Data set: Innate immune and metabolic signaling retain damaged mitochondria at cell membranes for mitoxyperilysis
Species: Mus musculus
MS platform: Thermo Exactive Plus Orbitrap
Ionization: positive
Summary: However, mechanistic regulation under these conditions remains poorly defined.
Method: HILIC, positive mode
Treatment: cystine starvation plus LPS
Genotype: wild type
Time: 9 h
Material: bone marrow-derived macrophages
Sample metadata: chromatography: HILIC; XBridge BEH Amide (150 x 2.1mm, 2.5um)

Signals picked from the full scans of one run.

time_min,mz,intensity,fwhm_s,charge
3.99,165.1635,2.6e5,46,-
3.99,159.1165,2.5e5,11,-
4.03,133.0646,2.4e6,9,-
4.03,124.0505,1.3e6,48,-
4.03,430.2212,8.1e5,11,-
4.03,213.1458,7.8e5,7,-
4.03,151.0751,7.2e5,11,-
4.03,253.1790,6.3e5,18,-
4.03,197.1169,5.3e5,9,-
4.03,392.2530,5.2e5,9,-
4.03,239.1998,4.6e5,32,-
4.03,235.1685,3.9e5,41,-
4.03,227.1635,3.4e5,11,-
4.03,221.1894,2.5e5,27,-
4.03,146.0922,2.2e5,11,-
4.03,309.2049,2.2e5,18,-
4.03,323.2566,2.1e5,14,-
4.07,247.1532,2.4e6,9,-
4.07,113.0595,2.2e6,11,-
4.07,235.1322,8.4e5,9,-
4.07,217.1064,7.3e5,7,-
4.07,225.1843,5.4e5,23,-
4.07,399.2151,5.3e5,9,-
4.07,151.1479,4.1e5,43,-
4.07,249.1841,3.9e5,14,-
4.07,211.1688,3.3e5,25,-
4.07,221.1526,3.2e5,23,-
4.07,193.1584,2.6e5,39,-
4.07,337.2209,2.4e5,9,-
4.07,267.1945,2.2e5,21,-
4.07,279.2309,2.1e5,27,-
4.11,211.1324,1.6e6,11,-
4.11,251.1845,1.2e6,9,-
4.11,123.1166,1.2e6,48,-
4.11,172.1693,8.7e5,11,-
4.11,279.2156,6.4e5,14,-
4.11,354.2473,5.2e5,11,-
4.11,151.1115,5.2e5,39,-
4.11,147.1166,3.3e5,39,-
4.11,111.0198,2.9e5,18,-
